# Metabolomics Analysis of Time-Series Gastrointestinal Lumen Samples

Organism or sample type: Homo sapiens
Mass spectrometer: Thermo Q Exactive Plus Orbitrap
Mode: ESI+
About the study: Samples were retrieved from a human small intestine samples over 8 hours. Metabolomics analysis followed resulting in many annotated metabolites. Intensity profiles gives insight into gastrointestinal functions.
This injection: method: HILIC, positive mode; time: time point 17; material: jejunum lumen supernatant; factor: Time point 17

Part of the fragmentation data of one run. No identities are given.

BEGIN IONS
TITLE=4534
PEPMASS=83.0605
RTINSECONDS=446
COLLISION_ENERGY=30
83.061 100
56.050 1
END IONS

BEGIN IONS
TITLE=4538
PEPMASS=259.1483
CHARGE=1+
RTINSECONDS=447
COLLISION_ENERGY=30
80.077 100
225.816 88
214.233 85
112.967 79
END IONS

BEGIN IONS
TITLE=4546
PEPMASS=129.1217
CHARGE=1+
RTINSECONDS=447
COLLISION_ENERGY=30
112.095 100
129.122 33
100.095 7
END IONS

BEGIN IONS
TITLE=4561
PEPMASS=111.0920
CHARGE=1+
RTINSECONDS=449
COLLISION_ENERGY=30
111.092 100
70.065 21
END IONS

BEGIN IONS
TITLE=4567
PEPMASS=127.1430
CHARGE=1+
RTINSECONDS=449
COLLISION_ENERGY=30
127.143 100
68.130 24
66.116 3
94.090 3
103.692 2
84.476 2
58.406 2
106.211 2
120.345 2
END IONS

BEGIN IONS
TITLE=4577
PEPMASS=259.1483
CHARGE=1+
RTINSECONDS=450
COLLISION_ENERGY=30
80.948 100
199.432 98
117.075 41
93.306 40
83.544 38
87.749 36
56.501 35
END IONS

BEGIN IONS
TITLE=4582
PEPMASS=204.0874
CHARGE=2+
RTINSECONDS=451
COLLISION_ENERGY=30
126.055 100
144.066 99
138.055 91
85.029 75
186.077 30
84.045 26
60.081 22
60.045 20
145.050 20
168.066 18
98.060 18
96.045 16
204.088 11
127.039 5
97.029 5
260.121 3
173.198 3
87.938 3
END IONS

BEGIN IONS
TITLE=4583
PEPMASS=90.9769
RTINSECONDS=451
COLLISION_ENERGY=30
80.887 100
62.021 87
67.939 82
58.011 80
END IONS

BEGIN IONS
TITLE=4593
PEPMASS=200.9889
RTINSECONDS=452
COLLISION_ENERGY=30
156.999 100
200.989 23
181.109 10
132.019 10
129.006 9
END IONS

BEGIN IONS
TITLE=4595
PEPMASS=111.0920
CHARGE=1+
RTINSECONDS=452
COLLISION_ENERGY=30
111.092 100
70.065 22
END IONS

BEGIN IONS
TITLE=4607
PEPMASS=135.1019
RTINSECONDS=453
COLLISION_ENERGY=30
73.766 100
END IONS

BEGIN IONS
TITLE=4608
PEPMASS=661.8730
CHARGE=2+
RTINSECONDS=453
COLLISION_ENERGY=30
245.114 100
1078.634 26
583.325 19
496.314 15
397.246 13
298.177 11
837.490 10
455.267 8
342.182 8
827.430 7
197.129 6
120.081 6
1079.636 6
101.071 5
148.061 5
296.198 5
950.572 5
427.270 4
END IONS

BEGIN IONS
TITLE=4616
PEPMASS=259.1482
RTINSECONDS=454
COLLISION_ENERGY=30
80.948 100
188.069 8
194.191 5
END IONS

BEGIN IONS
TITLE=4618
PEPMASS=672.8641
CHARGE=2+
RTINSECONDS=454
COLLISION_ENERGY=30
849.415 100
672.863 40
1047.553 38
948.483 35
298.177 32
397.245 25
245.114 25
199.108 24
850.417 23
171.113 20
1146.622 19
169.134 15
496.315 15
720.372 15
197.129 14
1100.612 13
296.198 11
752.360 10
END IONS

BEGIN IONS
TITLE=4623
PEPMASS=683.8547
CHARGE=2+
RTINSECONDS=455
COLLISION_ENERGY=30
683.855 100
661.842 46
662.342 26
245.113 9
597.319 9
1300.696 6
597.825 4
1078.628 4
1171.646 4
548.795 4
633.335 3
619.336 3
583.322 2
1301.690 2
849.414 2
1028.587 1
900.532 1
397.246 1
END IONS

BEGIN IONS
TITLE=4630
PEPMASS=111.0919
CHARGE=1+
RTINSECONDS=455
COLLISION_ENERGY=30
111.092 100
70.065 23
END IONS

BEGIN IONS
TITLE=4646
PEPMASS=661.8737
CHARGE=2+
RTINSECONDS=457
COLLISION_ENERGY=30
245.113 100
583.323 18
1079.638 15
397.244 14
1078.623 12
246.117 11
496.312 11
298.177 9
342.183 9
837.492 8
455.265 7
148.061 7
120.081 4
197.129 4
199.109 4
101.071 4
827.434 4
584.329 4
END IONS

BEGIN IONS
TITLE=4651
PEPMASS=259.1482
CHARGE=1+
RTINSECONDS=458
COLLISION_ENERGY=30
229.231 100
68.088 99
160.887 96
100.860 85
227.167 84
53.011 80
END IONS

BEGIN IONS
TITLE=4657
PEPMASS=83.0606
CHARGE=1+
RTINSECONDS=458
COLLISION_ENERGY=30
83.061 100
56.050 1
END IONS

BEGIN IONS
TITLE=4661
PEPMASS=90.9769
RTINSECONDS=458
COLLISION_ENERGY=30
53.673 100
73.471 92
END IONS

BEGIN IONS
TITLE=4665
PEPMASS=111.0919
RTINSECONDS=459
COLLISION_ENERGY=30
111.092 100
70.065 24
END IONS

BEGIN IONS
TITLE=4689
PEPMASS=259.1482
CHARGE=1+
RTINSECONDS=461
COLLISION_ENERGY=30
199.965 100
123.789 58
108.002 56
83.246 55
54.272 52
65.336 47
73.410 46
79.802 45
91.275 44
67.550 43
85.158 42
END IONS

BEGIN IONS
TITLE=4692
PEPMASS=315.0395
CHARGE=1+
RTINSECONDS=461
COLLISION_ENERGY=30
315.039 100
228.007 81
132.004 73
254.022 6
116.993 5
225.992 4
298.013 2
END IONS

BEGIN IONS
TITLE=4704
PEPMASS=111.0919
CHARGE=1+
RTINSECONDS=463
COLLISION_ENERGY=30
111.092 100
70.065 23
END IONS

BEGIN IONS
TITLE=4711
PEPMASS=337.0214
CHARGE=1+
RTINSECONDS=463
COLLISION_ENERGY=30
337.022 100
228.007 42
249.989 26
132.003 23
END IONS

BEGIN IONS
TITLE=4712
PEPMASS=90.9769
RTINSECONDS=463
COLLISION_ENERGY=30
60.459 100
61.409 92
END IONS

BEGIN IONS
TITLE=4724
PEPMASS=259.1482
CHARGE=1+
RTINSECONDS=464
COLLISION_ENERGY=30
203.528 100
185.293 68
61.546 66
151.465 66
148.209 63
69.433 63
51.391 62
152.331 61
62.579 60
55.658 57
END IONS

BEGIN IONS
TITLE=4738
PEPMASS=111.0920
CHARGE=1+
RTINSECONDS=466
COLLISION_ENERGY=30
111.092 100
70.065 22
END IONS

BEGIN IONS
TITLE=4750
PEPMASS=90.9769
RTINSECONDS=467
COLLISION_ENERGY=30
56.904 100
52.843 99
53.140 96
60.311 86
86.811 83
52.104 81
END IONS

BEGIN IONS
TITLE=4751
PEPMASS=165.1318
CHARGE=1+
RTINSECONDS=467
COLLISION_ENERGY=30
165.132 100
103.039 16
105.110 4
85.029 2
123.044 1
END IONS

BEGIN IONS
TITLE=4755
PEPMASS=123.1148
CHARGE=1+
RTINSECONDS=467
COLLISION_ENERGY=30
77.109 100
123.115 33
END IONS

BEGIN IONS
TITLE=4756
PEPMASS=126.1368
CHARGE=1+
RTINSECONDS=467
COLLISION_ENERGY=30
126.137 100
74.959 15
END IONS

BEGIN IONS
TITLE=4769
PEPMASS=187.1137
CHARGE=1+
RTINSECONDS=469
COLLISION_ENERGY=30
125.021 100
187.114 31
143.032 4
END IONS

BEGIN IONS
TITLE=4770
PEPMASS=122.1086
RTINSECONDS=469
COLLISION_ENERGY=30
76.103 100
122.109 35
END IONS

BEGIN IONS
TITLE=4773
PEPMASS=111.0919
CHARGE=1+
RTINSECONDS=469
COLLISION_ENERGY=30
111.092 100
70.065 22
END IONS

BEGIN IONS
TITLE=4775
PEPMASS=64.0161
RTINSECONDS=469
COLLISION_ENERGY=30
52.120 100
END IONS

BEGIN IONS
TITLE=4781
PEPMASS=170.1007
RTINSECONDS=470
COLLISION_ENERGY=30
170.100 100
95.049 1
124.112 1
125.116 1
92.050 1
147.989 1
END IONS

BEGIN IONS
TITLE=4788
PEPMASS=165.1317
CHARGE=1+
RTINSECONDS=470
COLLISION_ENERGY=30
165.132 100
103.039 14
105.110 3
85.029 2
END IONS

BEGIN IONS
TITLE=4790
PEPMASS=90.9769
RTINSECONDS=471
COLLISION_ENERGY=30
62.982 100
64.147 71
65.660 66
END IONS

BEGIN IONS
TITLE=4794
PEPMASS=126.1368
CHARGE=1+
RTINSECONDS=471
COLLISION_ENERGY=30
80.131 100
62.098 5
126.137 3
END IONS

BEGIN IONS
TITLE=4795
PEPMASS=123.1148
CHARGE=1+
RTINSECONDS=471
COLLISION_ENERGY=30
77.109 100
123.115 34
END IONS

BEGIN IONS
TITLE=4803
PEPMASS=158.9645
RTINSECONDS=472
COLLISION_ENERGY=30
90.977 100
96.053 15
142.004 11
106.048 6
95.049 3
54.042 3
72.081 3
END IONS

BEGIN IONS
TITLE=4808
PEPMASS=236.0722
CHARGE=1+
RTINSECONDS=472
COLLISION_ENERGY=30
236.072 100
219.048 43
141.001 7
201.861 5
END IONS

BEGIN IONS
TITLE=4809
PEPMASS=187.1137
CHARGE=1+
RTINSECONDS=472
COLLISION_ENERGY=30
125.021 100
187.114 33
143.032 3
END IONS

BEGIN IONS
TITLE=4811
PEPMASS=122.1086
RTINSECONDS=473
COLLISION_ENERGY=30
76.103 100
122.108 30
END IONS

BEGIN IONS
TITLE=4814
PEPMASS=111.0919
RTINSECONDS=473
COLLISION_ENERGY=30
111.092 100
70.065 23
END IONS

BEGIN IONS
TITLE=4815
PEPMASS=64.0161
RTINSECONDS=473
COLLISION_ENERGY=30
58.278 100
END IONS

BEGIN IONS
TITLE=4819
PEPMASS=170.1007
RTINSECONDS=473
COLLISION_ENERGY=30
170.100 100
95.049 1
125.116 1
91.986 1
END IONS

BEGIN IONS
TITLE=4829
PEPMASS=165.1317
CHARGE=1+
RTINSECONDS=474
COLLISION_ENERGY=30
165.132 100
103.039 15
105.110 4
85.029 2
END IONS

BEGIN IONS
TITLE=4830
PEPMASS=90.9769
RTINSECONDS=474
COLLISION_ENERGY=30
73.168 100
74.547 79
75.950 76
END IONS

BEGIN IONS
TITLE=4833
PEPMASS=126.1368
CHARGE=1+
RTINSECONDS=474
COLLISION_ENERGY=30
80.131 100
62.099 5
126.137 3
END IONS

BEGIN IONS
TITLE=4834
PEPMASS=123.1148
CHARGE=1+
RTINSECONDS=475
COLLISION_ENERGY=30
77.109 100
123.115 34
END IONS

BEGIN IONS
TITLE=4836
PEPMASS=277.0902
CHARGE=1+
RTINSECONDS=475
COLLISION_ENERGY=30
277.090 100
277.163 1
END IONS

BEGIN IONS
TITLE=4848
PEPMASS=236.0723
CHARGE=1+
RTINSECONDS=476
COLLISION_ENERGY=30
219.048 100
236.073 88
141.001 31
96.994 7
162.191 6
END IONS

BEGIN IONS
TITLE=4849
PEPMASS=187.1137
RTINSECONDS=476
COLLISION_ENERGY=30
125.021 100
187.113 36
END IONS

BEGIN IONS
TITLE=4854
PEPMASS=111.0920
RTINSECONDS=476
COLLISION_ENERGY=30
111.092 100
70.065 21
END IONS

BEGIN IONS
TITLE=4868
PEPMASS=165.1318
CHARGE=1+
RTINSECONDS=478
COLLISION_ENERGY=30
165.132 100
103.039 15
105.110 4
85.029 2
END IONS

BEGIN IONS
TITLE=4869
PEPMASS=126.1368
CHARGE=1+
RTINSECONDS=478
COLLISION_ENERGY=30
126.137 100
79.915 62
55.957 60
END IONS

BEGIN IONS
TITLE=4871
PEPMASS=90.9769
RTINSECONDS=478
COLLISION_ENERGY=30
72.852 100
87.579 93
53.899 85
END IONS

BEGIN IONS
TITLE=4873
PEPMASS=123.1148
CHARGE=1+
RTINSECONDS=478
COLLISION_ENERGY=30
77.109 100
123.115 37
END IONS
